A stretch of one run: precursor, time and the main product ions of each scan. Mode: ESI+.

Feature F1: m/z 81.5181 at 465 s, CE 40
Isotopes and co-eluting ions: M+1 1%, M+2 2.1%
m/z 56.9651|100.0.

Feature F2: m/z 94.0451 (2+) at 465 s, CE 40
m/z 100.0242|4.4 80.5350|8.5 80.0344|49.0 72.0279|7.4 71.5297|13.8 71.0293|100.0 68.5265|17.6 59.5213|21.9.

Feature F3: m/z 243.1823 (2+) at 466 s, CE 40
m/z 302.1951|22.2 243.1824|15.3 123.1169|30.2 102.0913|100.0 84.0808|6.2 81.0698|19.6 62.0603|12.9.

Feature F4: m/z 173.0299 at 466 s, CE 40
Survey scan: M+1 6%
m/z 150.0143|60.3 149.9404|4.9 148.9771|34.2 146.0597|21.7 132.0035|4.2 130.9668|8.7 125.9609|20.0 122.0191|100.0 107.9506|16.3 99.0031|38.7 97.0077|10.8 90.9032|26.1 89.9401|5.3 71.9295|13.4.

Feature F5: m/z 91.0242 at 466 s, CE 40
m/z 88.0229|8.7 56.9651|100.0.

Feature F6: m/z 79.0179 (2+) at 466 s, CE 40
m/z 85.5204|6.6 76.5151|43.1 67.5100|28.7 61.0398|6.0 60.0446|10.7 58.5048|5.6 56.9651|100.0.

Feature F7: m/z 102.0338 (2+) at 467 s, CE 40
m/z 88.0231|37.6 85.5206|9.4 79.0179|26.4 76.5153|48.6 67.5100|44.0 58.5049|10.3 56.9651|100.0.

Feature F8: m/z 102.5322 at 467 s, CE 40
m/z 88.0233|28.5 79.0178|23.8 56.9651|100.0.

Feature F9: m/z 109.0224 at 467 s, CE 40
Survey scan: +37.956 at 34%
m/z 96.0094|24.1 87.0040|100.0 86.0065|9.2 77.9987|4.3 72.9371|4.7.

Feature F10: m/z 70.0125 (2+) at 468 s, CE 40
m/z 134.8807|19.7 128.3028|23.1 114.8928|26.7 114.7569|22.3 76.5156|28.6 67.5099|25.8 63.3752|22.1 59.2971|21.9 59.0576|23.1 58.4064|21.1 56.9651|100.0.

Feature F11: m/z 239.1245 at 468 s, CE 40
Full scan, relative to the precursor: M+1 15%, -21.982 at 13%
m/z 239.1242|100.0 97.6768|40.3 97.0417|39.9 95.7085|41.1 59.0291|40.9 54.1766|36.8.

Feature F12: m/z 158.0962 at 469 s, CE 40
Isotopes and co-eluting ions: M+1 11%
m/z 158.0963|100.0 153.9559|4.7 146.9614|8.3 135.9454|2.6 128.9508|5.3 125.9609|3.4 125.0025|6.7 115.0547|1.0 108.9584|1.6 107.9504|1.3 97.0079|7.2 90.9478|6.2 72.9371|9.3 71.9295|3.8 55.9347|25.5.

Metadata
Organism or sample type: Canis lupus familiaris
Instrument: Thermo Q Exactive Orbitrap
Sample: material: serum; chromatography: Reversed phase; ACE Excel 2 C18-PFP (100 x 2.1mm, 2um)
Title: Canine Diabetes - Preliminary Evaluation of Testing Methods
